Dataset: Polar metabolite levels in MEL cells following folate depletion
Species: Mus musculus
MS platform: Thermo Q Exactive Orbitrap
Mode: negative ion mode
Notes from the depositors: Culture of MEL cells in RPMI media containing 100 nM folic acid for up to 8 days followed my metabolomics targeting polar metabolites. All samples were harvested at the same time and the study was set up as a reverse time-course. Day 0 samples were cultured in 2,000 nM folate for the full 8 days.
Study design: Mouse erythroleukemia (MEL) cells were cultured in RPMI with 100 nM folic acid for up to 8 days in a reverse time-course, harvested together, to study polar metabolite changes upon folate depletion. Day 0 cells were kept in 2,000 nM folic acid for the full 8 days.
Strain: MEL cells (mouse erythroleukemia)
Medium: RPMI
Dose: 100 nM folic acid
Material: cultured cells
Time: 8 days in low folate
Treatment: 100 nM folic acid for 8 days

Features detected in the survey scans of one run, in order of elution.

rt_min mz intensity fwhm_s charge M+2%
6.28 313.019 4.6e4 14 - -
6.28 113.013 4.4e4 14 - -
6.28 336.059 3.8e4 13 - -
6.31 127.004 1.4e5 37 - -
6.31 151.002 1.0e5 30 - -
6.31 400.034 8.6e4 26 - -
6.31 386.036 7.1e4 33 - -
6.31 128.981 6.9e4 26 - -
6.31 128.971 6.8e4 22 - -
6.31 281.028 5.7e4 33 - -
6.31 332.985 5.4e4 22 - -
6.31 406.033 4.7e4 19 - -
6.31 136.992 4.7e4 53 - -
6.31 120.039 4.0e4 7 - -
6.31 384.983 3.8e4 30 - -
6.33 321.047 3.7e5 33 - -
6.33 369.009 3.3e5 26 1 -
6.33 193.024 3.3e5 45 - -
6.33 235.035 2.2e5 76 - -
6.33 255.013 2.1e5 70 - -
6.33 263.041 1.3e5 24 - -
6.33 125.900 1.0e5 23 - -
6.33 363.022 9.6e4 22 - -
6.33 152.036 9.0e4 36 - -
6.33 156.031 9.0e4 75 - -
6.33 407.029 8.9e4 24 - -
6.33 503.197 8.9e4 32 - -
6.33 288.054 8.7e4 35 - -
6.33 388.022 7.6e4 35 - -
6.33 156.999 7.1e4 17 - -
6.33 156.006 6.6e4 24 - -
6.33 385.026 6.5e4 35 - -
6.33 164.029 5.1e4 27 - -
6.33 272.945 4.9e4 42 - -
6.33 191.091 4.7e4 40 - -
6.33 364.042 4.4e4 17 - -
6.33 565.008 4.4e4 22 - -
6.33 583.062 4.1e4 14 - -
6.33 91.745 3.8e4 37 - -
6.33 162.013 3.7e4 22 - -
6.36 281.016 5.2e5 26 1 -
6.36 148.034 4.7e5 33 1 -
6.36 71.014 4.4e5 13 - -
6.36 390.050 4.1e5 33 - -
6.36 214.120 3.4e5 20 - -
6.36 379.017 2.3e5 43 - -
6.36 181.013 1.6e5 56 - -
6.36 218.031 1.5e5 35 - -
6.36 146.018 1.2e5 32 - -
6.36 308.987 1.1e5 24 - -
6.36 402.062 1.1e5 26 - -
6.36 313.005 9.9e4 39 - -
6.36 130.999 8.9e4 35 - -
6.36 251.018 8.3e4 29 - -
6.36 300.018 8.1e4 52 - -
6.36 287.006 7.5e4 20 - -
6.36 325.019 7.5e4 27 - -
6.36 281.052 7.1e4 29 - -
6.36 115.021 6.7e4 36 - -
6.36 270.947 6.5e4 32 - -
6.36 238.982 4.7e4 10 - -
6.36 531.228 4.5e4 37 - -
6.36 190.950 4.4e4 36 - -
6.36 137.004 4.4e4 62 - -
6.38 116.983 3.1e5 30 - -
6.38 373.023 2.9e5 35 - -
6.38 382.064 2.1e5 32 - -
6.38 226.013 1.9e5 75 - -
6.38 389.018 1.5e5 30 - -
6.38 144.007 1.4e5 17 - -
6.38 408.061 1.3e5 35 - -
6.38 399.042 1.2e5 24 - -
6.38 124.988 7.9e4 32 - -
6.38 212.018 7.9e4 20 - -
6.38 156.054 7.9e4 23 - -
6.38 113.996 5.8e4 29 - -
6.40 250.057 1.8e5 29 - -
6.40 129.024 1.8e5 46 - -
6.40 290.946 1.5e5 33 - -
6.40 191.011 1.3e5 22 - -
6.40 127.999 1.1e5 33 - -
6.40 389.054 9.8e4 32 - -
6.40 162.041 8.2e4 32 - -
6.40 233.043 7.7e4 30 - -
6.40 335.044 7.1e4 26 - -
6.40 191.108 7.0e4 10 - -
6.40 374.055 6.4e4 20 - -
6.40 118.023 5.9e4 36 - -
6.40 225.065 5.3e4 16 - -
6.40 171.030 5.0e4 35 - -
6.40 132.868 4.9e4 13 - -
6.40 399.083 4.4e4 10 - -
6.40 127.077 3.9e4 24 - -
6.43 133.015 1.2e5 46 - -
6.43 156.002 9.6e4 76 - -
6.43 487.022 8.6e4 32 - -
6.43 405.030 7.9e4 29 - -
6.43 457.176 7.9e4 33 - -
6.43 173.027 7.1e4 14 - -
6.43 233.019 7.0e4 28 - -
